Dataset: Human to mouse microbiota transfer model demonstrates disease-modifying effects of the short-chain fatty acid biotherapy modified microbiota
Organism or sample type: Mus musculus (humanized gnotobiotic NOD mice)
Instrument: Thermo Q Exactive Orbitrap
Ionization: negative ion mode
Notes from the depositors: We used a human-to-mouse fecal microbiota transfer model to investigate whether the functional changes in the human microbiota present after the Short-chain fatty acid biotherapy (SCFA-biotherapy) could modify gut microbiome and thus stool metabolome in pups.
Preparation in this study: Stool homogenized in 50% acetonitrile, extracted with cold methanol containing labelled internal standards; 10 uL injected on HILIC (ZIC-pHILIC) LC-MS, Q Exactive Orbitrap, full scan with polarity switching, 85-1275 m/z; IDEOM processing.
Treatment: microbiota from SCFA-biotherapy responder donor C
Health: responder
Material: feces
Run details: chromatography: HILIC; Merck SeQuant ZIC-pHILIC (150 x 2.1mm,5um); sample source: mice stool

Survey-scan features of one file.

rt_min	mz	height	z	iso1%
3.66	313.2382	2.5e7	1	23
3.66	214.1891	4.3e6	-	-
3.67	412.1789	7.1e6	-	-
3.67	486.2239	7.1e6	-	-
3.67	497.2912	5.0e6	-	-
3.67	501.1722	4.6e6	-	-
3.67	634.5110	3.5e6	-	-
3.67	277.2013	3.2e6	-	-
3.69	281.1302	1.5e7	2	37
3.69	323.1241	1.4e7	-	-
3.70	524.2991	6.2e6	-	-
3.72	554.3174	4.0e6	-	-
3.73	315.2537	2.0e7	1	19
3.73	311.2223	8.5e6	-	-
3.73	255.1327	7.2e6	-	-
3.73	281.1889	3.7e6	-	-
3.75	507.3122	4.4e6	-	-
3.75	322.2434	4.3e6	-	-
3.75	312.2272	3.5e6	-	-
3.76	281.2157	7.7e6	-	-
3.76	293.1757	4.3e6	-	-
3.76	377.2324	3.6e6	-	-
3.79	349.6920	7.3e6	-	-
3.79	171.1387	4.4e6	-	-
3.79	305.1754	3.8e6	-	-
3.81	531.2989	2.8e7	-	-
3.81	279.1825	7.5e6	-	-
3.81	281.1978	4.7e6	-	-
3.81	551.3026	3.5e6	-	-
3.81	447.3466	3.1e6	-	-
3.82	496.2702	5.7e6	-	-
3.84	157.1231	1.4e7	-	-
3.84	323.6260	4.7e6	-	-
3.85	497.2912	3.3e6	-	-
3.87	433.3312	4.8e6	-	-
3.87	515.3033	3.7e6	-	-
3.88	498.2891	1.6e7	-	-
3.88	532.3022	8.7e6	1	41
3.88	359.1893	3.6e6	-	-
3.88	350.1941	3.2e6	-	-
3.90	475.3413	3.1e6	-	-
3.91	211.1336	3.1e6	-	-
3.94	485.1776	4.2e6	-	-
3.94	480.3085	3.6e6	-	-
3.96	179.0910	5.5e6	-	-
3.96	486.3296	4.6e6	-	-
3.97	279.1816	6.1e6	-	-
3.97	279.2741	5.0e6	-	-
3.97	628.3236	4.5e6	-	-
3.97	281.1969	4.2e6	-	-
3.97	395.1635	3.9e6	-	-
3.99	565.2828	9.5e6	-	-
3.99	330.1341	3.9e6	-	-
3.99	294.1475	3.6e6	-	-
4.00	290.1356	6.1e7	1	13
4.00	478.2927	6.8e6	-	-
4.00	482.2528	6.0e6	-	-
4.00	557.3285	4.2e6	-	-
4.02	584.3548	5.1e6	-	-
4.02	311.2951	3.1e6	-	-
4.03	287.2225	5.8e6	-	-
4.05	282.1380	6.1e7	2	38
4.05	290.6372	2.2e7	-	-
4.06	452.2776	2.9e7	-	-
4.06	485.3263	1.1e7	-	-
4.06	582.3399	4.2e6	-	-
4.06	143.1074	3.3e6	-	-
4.08	476.2771	5.1e6	-	-
4.09	566.2853	4.9e6	-	-
4.12	279.2905	3.6e6	-	-
4.14	436.2821	7.9e6	-	-
4.14	340.1591	6.6e6	-	-
4.14	155.1075	4.4e6	-	-
4.15	329.2332	6.1e6	-	-
4.17	331.2475	7.5e6	-	-
4.20	339.1556	3.1e7	-	-
4.20	580.3251	5.5e6	-	-
4.20	403.2694	5.2e6	-	-
4.20	462.2980	5.2e6	-	-
4.21	322.1166	3.2e6	-	-
4.23	312.2274	3.1e6	-	-
4.24	353.2691	6.7e6	-	-
4.24	426.1952	3.1e6	-	-
4.27	649.3443	4.3e6	1	50
4.27	480.3085	3.1e6	-	-
4.30	323.6258	4.4e6	-	-
4.32	458.3713	1.0e7	-	-
4.32	295.6571	1.0e7	-	-
4.33	281.6319	3.7e6	-	-
4.37	591.3177	9.0e6	-	-
4.40	556.3255	1.2e7	-	-
4.43	244.6238	5.2e6	-	-
4.43	281.2807	4.0e6	-	-
4.43	410.2283	3.5e6	-	-
4.44	457.3680	2.9e7	-	-
4.44	257.1656	3.8e6	-	-
4.49	589.3019	5.3e6	-	-
4.50	393.2276	4.1e6	-	-
4.52	471.3470	4.8e6	-	-
4.55	424.2463	1.1e7	-	-
4.55	489.3564	8.4e6	-	-
4.55	294.6492	3.8e6	-	-
4.56	438.2618	5.7e7	1	23
4.56	473.3625	1.8e7	1	38
4.56	453.2832	6.9e6	-	-
4.56	348.6573	4.6e6	-	-
4.56	519.3261	3.6e6	-	-
4.58	251.0559	3.2e6	-	-
4.59	295.1554	2.6e7	1	11
4.61	487.3419	3.3e7	1	31
4.61	512.2682	8.6e6	1	38
4.61	503.3359	7.5e6	1	50
4.61	569.3094	6.2e6	-	-
4.61	581.2782	6.1e6	-	-
4.62	514.2834	1.6e8	1	31
4.62	329.2319	7.4e6	-	-
4.62	304.1170	3.0e6	-	-
4.64	112.9854	3.0e7	-	-
4.64	391.2855	1.1e7	1	32
4.64	294.1476	8.9e6	-	-
4.64	241.0868	7.7e6	-	-
4.64	409.2225	6.6e6	-	-
4.64	592.3212	4.1e6	-	-
4.64	390.2029	3.8e6	-	-
4.65	405.2642	1.7e7	1	31
4.67	411.2376	4.3e6	-	-
4.68	343.2120	4.4e7	1	22
4.68	409.2856	1.3e7	-	-
4.68	263.1301	5.1e6	-	-
4.68	300.1404	4.8e6	-	-
4.68	227.1285	4.8e6	-	-
4.68	347.2430	4.7e6	-	-
4.68	491.2856	3.9e6	-	-
4.68	186.0806	3.7e6	-	-
4.68	203.0834	3.2e6	-	-
4.68	183.1024	3.1e6	-	-
4.68	425.2892	3.1e6	-	-
4.70	283.1459	6.5e8	2	35
4.70	567.2988	9.4e7	1	33
4.70	250.1573	8.7e7	2	33
4.70	249.1494	6.5e7	2	33
4.70	257.1470	4.9e7	2	38
4.70	501.3213	4.0e7	1	34
4.70	210.1260	2.7e7	2	28
4.70	196.0936	1.8e7	2	28
4.70	345.2280	1.7e7	1	20
4.70	499.3063	1.5e7	1	37
4.70	423.2744	1.4e7	1	35
4.70	393.1947	1.4e7	1	25
4.70	637.3086	1.1e7	1	29
4.70	204.0913	1.1e7	-	-
4.70	234.1093	1.1e7	2	30
4.70	377.1964	1.1e7	-	-
4.70	421.2592	9.8e6	1	32
4.70	359.2071	7.2e6	-	-
4.70	288.6192	7.1e6	-	-
4.70	264.1387	7.1e6	2	31
4.70	427.2327	6.5e6	1	28
4.70	194.0780	5.9e6	-	-
4.70	195.0854	5.8e6	-	-
4.70	327.2170	5.7e6	-	-
4.70	273.1346	5.1e6	-	-
4.70	293.1320	4.9e6	-	-
4.70	391.1788	4.7e6	-	-
4.70	471.2408	4.2e6	-	-
4.70	385.2229	4.2e6	-	-
4.70	341.1963	4.2e6	-	-
4.70	187.0883	3.8e6	-	-
4.70	367.2121	3.6e6	-	-
4.70	303.1529	3.6e6	-	-
4.70	387.2381	3.4e6	-	-
4.70	273.1707	3.3e6	-	-
4.70	458.2759	3.3e6	-	-
4.70	275.1321	3.2e6	-	-
4.70	225.1126	3.1e6	-	-
4.71	305.1244	3.1e7	2	30
4.71	295.6088	1.8e7	2	33
4.71	235.1173	1.7e7	2	36
4.71	291.1440	1.6e7	2	41
4.71	242.1068	1.2e7	2	39
4.71	172.1105	9.3e6	2	21
4.71	540.2559	8.1e6	-	-
4.71	409.1913	5.0e6	-	-
4.71	317.6397	4.5e6	-	-
4.71	547.2765	4.4e6	-	-
4.71	298.1330	4.0e6	-	-
4.71	150.0972	3.6e6	-	-
4.71	263.6294	3.1e6	-	-
4.73	243.1146	2.6e7	2	25
4.73	301.2018	4.1e6	-	-
4.73	389.1634	3.4e6	-	-
4.91	305.1245	2.7e7	2	45
4.91	253.1079	2.4e7	1	15
4.91	528.2633	4.3e6	-	-
4.91	248.0926	4.1e6	-	-
4.91	425.2894	3.6e6	-	-
4.91	219.6015	3.4e6	-	-
4.92	407.2795	4.3e8	1	28
4.92	250.1573	5.4e7	2	39
4.92	242.1069	1.5e7	2	27
